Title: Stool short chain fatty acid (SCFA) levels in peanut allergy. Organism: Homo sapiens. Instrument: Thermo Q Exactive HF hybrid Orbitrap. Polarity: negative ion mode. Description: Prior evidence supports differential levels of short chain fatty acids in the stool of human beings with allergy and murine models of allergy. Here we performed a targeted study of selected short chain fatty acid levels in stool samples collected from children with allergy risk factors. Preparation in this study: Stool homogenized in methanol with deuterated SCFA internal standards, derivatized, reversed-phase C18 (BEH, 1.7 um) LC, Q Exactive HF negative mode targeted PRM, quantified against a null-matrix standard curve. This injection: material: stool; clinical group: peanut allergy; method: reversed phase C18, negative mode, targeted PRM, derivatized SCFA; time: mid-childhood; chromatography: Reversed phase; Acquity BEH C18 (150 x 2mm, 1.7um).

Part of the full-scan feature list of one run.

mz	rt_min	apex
170.870	5.27	7.0e3
171.019	5.27	6.0e3
360.051	5.27	8.0e3
191.930	5.27	6.5e3
164.035	5.28	6.6e3
333.930	5.29	5.9e3
282.073	5.29	7.0e3
210.834	5.29	5.9e3
194.057	5.29	5.8e3
170.944	5.29	3.3e4
294.110	5.29	2.0e4
172.957	5.29	6.5e3
175.941	5.29	6.1e3
266.924	5.30	6.5e3
151.039	5.30	8.4e3
342.844	5.30	5.9e3
180.923	5.31	7.6e3
161.925	5.31	6.0e3
298.940	5.31	5.8e3
420.274	5.31	1.6e4
207.984	5.31	1.2e4
174.997	5.31	7.9e3
354.858	5.31	6.7e3
239.887	5.31	6.3e3
235.989	5.32	3.0e4
353.857	5.32	9.2e3
187.038	5.32	7.2e3
273.885	5.32	6.7e3
228.994	5.32	6.6e3
452.924	5.33	6.3e3
445.832	5.33	6.2e3
323.901	5.33	6.4e3
253.827	5.33	5.9e3
236.944	5.33	5.9e3
235.862	5.34	3.3e4
170.944	5.34	3.2e4
239.123	5.34	6.5e3
252.884	5.34	6.5e3
154.898	5.34	6.3e3
291.875	5.34	7.1e3
218.869	5.34	6.0e3
174.828	5.35	7.2e3
186.892	5.35	7.1e3
200.933	5.35	6.1e3
327.860	5.35	6.4e3
187.097	5.35	6.1e3
258.819	5.35	5.9e3
228.909	5.35	5.9e3
268.113	5.35	1.9e4
265.951	5.35	6.9e3
170.944	5.36	3.2e4
172.831	5.36	7.7e3
299.828	5.36	6.4e3
240.871	5.36	6.2e3
285.927	5.36	6.0e3
181.009	5.36	5.9e3
238.083	5.36	7.2e3
169.050	5.36	6.5e3
268.869	5.36	6.3e3
265.095	5.37	1.9e4
282.019	5.37	6.8e3
319.888	5.37	6.7e3
218.982	5.37	6.1e3
235.852	5.37	9.1e3
353.856	5.37	8.0e3
278.854	5.37	7.1e3
191.931	5.37	6.4e3
203.013	5.38	6.9e3
302.991	5.38	6.6e3
180.923	5.38	6.5e3
217.013	5.38	6.2e3
249.964	5.38	6.6e3
252.997	5.38	6.3e3
351.901	5.38	6.2e3
266.855	5.38	6.4e3
253.819	5.39	7.5e3
330.839	5.39	6.3e3
191.019	5.39	7.3e3
273.924	5.40	7.2e3
276.922	5.40	6.1e3
174.828	5.40	5.8e3
359.853	5.40	7.2e3
264.889	5.40	6.2e3
235.991	5.41	3.2e4
207.985	5.41	1.3e4
174.997	5.41	7.7e3
199.851	5.41	6.1e3
181.010	5.41	5.8e3
282.074	5.41	9.4e3
214.048	5.41	7.7e3
369.862	5.42	6.3e3
294.110	5.42	9.2e3
291.008	5.43	1.3e4
308.998	5.43	1.2e4
258.819	5.43	6.1e3
213.887	5.44	8.1e3
209.929	5.44	6.1e3
276.992	5.44	6.0e3
200.998	5.44	7.8e3
248.919	5.44	6.9e3
175.941	5.44	6.4e3
268.869	5.44	6.1e3
446.907	5.44	5.9e3
174.997	5.45	7.2e3
235.992	5.46	2.9e4
195.927	5.46	6.8e3
258.819	5.46	6.2e3
452.924	5.47	6.8e3
342.004	5.47	1.7e4
436.978	5.47	1.0e4
249.019	5.47	1.0e4
348.933	5.47	8.7e3
322.045	5.47	8.3e3
187.894	5.47	7.5e3
225.065	5.47	2.1e4
322.956	5.47	1.4e4
322.036	5.47	1.0e4
199.851	5.47	7.8e3
219.923	5.47	7.5e3
287.089	5.47	6.9e3
414.996	5.47	6.4e3
396.936	5.48	1.1e4
191.019	5.48	8.7e3
256.890	5.48	7.7e3
252.995	5.48	7.5e3
325.993	5.48	7.4e3
264.910	5.48	6.4e3
320.959	5.48	1.9e4
384.910	5.48	1.2e4
386.907	5.48	1.1e4
254.892	5.48	1.0e4
353.858	5.48	9.7e3
185.006	5.48	9.3e3
221.950	5.48	6.6e3
355.894	5.48	6.5e3
185.027	5.48	6.2e3
394.939	5.49	1.5e4
276.992	5.49	9.9e3
207.012	5.49	8.3e3
257.919	5.49	6.6e3
250.995	5.49	6.3e3
233.004	5.49	8.5e3
194.905	5.49	7.3e3
316.849	5.49	6.9e3
235.851	5.50	9.4e3
359.853	5.50	7.4e3
387.834	5.50	5.9e3
186.982	5.50	6.1e3
259.036	5.50	6.0e3
187.894	5.50	5.9e3
326.904	5.51	7.6e3
174.828	5.51	7.6e3
218.866	5.51	6.3e3
283.930	5.51	6.8e3
259.897	5.51	8.5e3
257.857	5.51	6.6e3
171.019	5.51	6.4e3
153.016	5.52	8.2e3
302.991	5.52	6.8e3
242.080	5.52	6.3e3
306.904	5.52	7.8e3
237.898	5.52	6.9e3
236.887	5.52	6.5e3
178.025	5.52	6.2e3
330.839	5.52	6.1e3
278.930	5.53	1.7e4
353.858	5.53	9.9e3
166.943	5.53	7.4e3
181.050	5.53	7.0e3
240.871	5.53	6.1e3
248.029	5.53	1.4e4
191.019	5.53	7.9e3
218.015	5.54	1.8e4
181.038	5.54	1.7e4
239.887	5.54	7.3e3
243.926	5.54	6.2e3
276.932	5.54	2.7e4
348.860	5.55	6.5e3
304.907	5.55	1.1e4
182.977	5.55	7.0e3
372.904	5.55	6.2e3
175.887	5.56	7.2e3
345.865	5.56	9.4e3
274.060	5.56	8.3e3
292.909	5.56	7.9e3
222.911	5.56	6.9e3
253.904	5.56	6.6e3
195.907	5.56	7.4e3
352.989	5.57	7.8e3
173.003	5.57	6.4e3
392.847	5.57	8.0e3
210.983	5.57	7.0e3
240.911	5.57	6.5e3
286.996	5.57	6.3e3
174.998	5.58	6.3e3
202.997	5.58	6.2e3
442.991	5.58	3.3e4
396.985	5.58	2.8e4
342.032	5.58	1.6e4
312.019	5.58	1.4e4
164.035	5.58	8.5e3
301.079	5.58	7.7e3
267.887	5.58	6.7e3
170.870	5.58	6.4e3
234.052	5.59	2.5e4
288.040	5.59	2.4e4
350.040	5.59	1.5e4
391.981	5.59	1.4e4
337.041	5.59	1.1e4
314.100	5.59	9.5e3
378.009	5.59	7.6e3
369.906	5.59	7.0e3
249.942	5.59	6.1e3
235.990	5.59	3.0e4
350.030	5.59	2.3e4
315.059	5.59	1.1e4
207.008	5.59	8.4e3
290.037	5.59	8.2e3
174.997	5.59	8.0e3
492.974	5.59	6.7e3
302.991	5.59	6.1e3
388.038	5.60	2.2e4
382.021	5.60	1.7e4
418.968	5.60	1.6e4
219.923	5.60	8.1e3
353.857	5.60	7.9e3
159.886	5.60	7.5e3
242.080	5.60	6.9e3
166.943	5.60	6.8e3
258.819	5.60	6.7e3
269.915	5.60	6.7e3
249.964	5.60	6.0e3
399.994	5.60	7.7e3
432.962	5.60	6.8e3
185.081	5.60	6.4e3
207.879	5.61	9.0e3
222.899	5.61	6.6e3
208.072	5.61	1.1e4
367.004	5.61	6.1e3
266.924	5.61	5.8e3
206.057	5.62	1.2e4
195.927	5.62	6.2e3
331.023	5.62	7.4e3
191.931	5.62	6.7e3
187.097	5.62	6.6e3
327.860	5.62	6.5e3
231.871	5.63	6.8e3
227.967	5.63	6.2e3
187.894	5.63	5.9e3
336.168	5.64	8.6e3
368.890	5.64	7.9e3
315.834	5.64	5.9e3
252.994	5.65	6.4e3
345.865	5.65	6.3e3
203.013	5.65	5.9e3
268.094	5.65	9.0e3
150.998	5.65	8.3e3
233.004	5.65	6.3e3
210.983	5.66	9.2e3
174.829	5.66	7.8e3
265.951	5.66	7.2e3
236.887	5.66	6.9e3
243.926	5.66	6.5e3
353.857	5.67	1.1e4
243.947	5.67	1.1e4
287.089	5.67	7.4e3
254.917	5.67	8.8e3
429.860	5.67	8.3e3
197.940	5.69	9.6e3
264.935	5.69	7.8e3
344.822	5.69	7.2e3
185.027	5.69	6.8e3
235.852	5.69	8.9e3
242.875	5.69	8.3e3
333.898	5.69	1.0e4
219.008	5.69	9.7e3
349.013	5.69	8.0e3
221.004	5.70	1.1e4
319.810	5.70	9.8e3
259.934	5.70	7.7e3
181.009	5.70	6.3e3
235.003	5.70	1.3e4
173.944	5.70	8.4e3
288.973	5.71	2.8e4
233.115	5.71	2.6e4
228.909	5.71	1.8e4
170.870	5.71	1.7e4
180.812	5.72	8.6e3
375.082	5.72	1.4e4
317.007	5.72	1.1e4
159.981	5.72	1.0e4
155.873	5.72	9.9e3
174.998	5.72	9.6e3
452.068	5.73	3.3e4
196.343	5.73	1.8e4
236.912	5.73	1.5e4
179.065	5.73	1.5e4
150.998	5.73	9.1e3
331.023	5.73	9.0e3
300.903	5.73	1.6e4
446.907	5.73	1.2e4
178.815	5.74	2.7e4
181.976	5.74	2.5e4
399.958	5.74	2.1e4
150.019	5.74	1.9e4
235.862	5.74	3.2e4
153.063	5.74	2.9e4
236.047	5.74	2.1e4
226.918	5.74	2.0e4
294.943	5.74	1.8e4
180.923	5.74	1.4e4
259.066	5.74	1.2e4
430.115	5.74	3.0e4
389.122	5.74	2.7e4
181.081	5.74	2.6e4
291.956	5.74	2.4e4
258.056	5.74	2.4e4
305.004	5.74	1.8e4
173.081	5.74	1.6e4
304.914	5.74	1.5e4
231.031	5.75	2.0e4
251.015	5.75	1.5e4
449.049	5.75	2.5e4
294.970	5.75	2.5e4
477.974	5.75	2.1e4
282.954	5.75	2.0e4
297.001	5.75	2.0e4
312.073	5.75	1.6e4
285.092	5.76	3.1e4
292.025	5.76	2.8e4
190.947	5.76	2.8e4
292.035	5.76	2.7e4
425.099	5.76	2.4e4
396.163	5.76	2.2e4
300.977	5.76	2.0e4
176.817	5.76	3.2e4
333.967	5.76	2.2e4
254.990	5.76	2.2e4
347.955	5.76	2.0e4
170.870	5.76	1.8e4
197.812	5.76	1.7e4
340.004	5.76	1.6e4
261.069	5.76	1.5e4
282.074	5.76	1.3e4
206.057	5.77	2.7e4
305.994	5.77	2.7e4
293.954	5.77	1.5e4
182.921	5.77	1.3e4
180.813	5.77	1.0e4
225.007	5.77	3.3e4
311.993	5.77	3.3e4
328.951	5.77	2.8e4
262.852	5.77	2.7e4
336.859	5.77	2.4e4
488.829	5.77	1.9e4
396.892	5.77	1.6e4
237.925	5.77	1.6e4
393.073	5.77	1.6e4
176.046	5.77	1.5e4
200.165	5.77	1.3e4
199.076	5.78	2.9e4
426.102	5.78	2.2e4
410.990	5.78	2.2e4
283.947	5.78	1.5e4
172.929	5.78	1.1e4
355.862	5.78	1.1e4
320.919	5.78	3.4e4
284.089	5.78	3.3e4
233.115	5.78	2.0e4
201.802	5.78	1.4e4
159.981	5.78	1.2e4
181.010	5.78	1.1e4
235.989	5.79	2.1e4
309.871	5.79	1.6e4
444.034	5.79	1.5e4
162.998	5.79	1.5e4
200.166	5.79	1.4e4
174.997	5.79	1.0e4
325.902	5.79	1.5e4
320.891	5.79	1.4e4
286.913	5.79	1.4e4
207.878	5.79	1.3e4
173.003	5.79	1.2e4
304.914	5.79	1.7e4
154.927	5.79	1.2e4
228.909	5.79	1.1e4
157.050	5.79	9.9e3
339.909	5.80	1.4e4
378.779	5.80	1.1e4
176.952	5.80	9.7e3
186.982	5.80	8.6e3
219.931	5.80	8.3e3
213.873	5.80	1.5e4
206.840	5.80	1.3e4
266.067	5.80	1.3e4
343.907	5.80	1.1e4
240.903	5.80	1.1e4
197.109	5.80	1.1e4
174.914	5.80	1.0e4
220.061	5.81	1.8e4
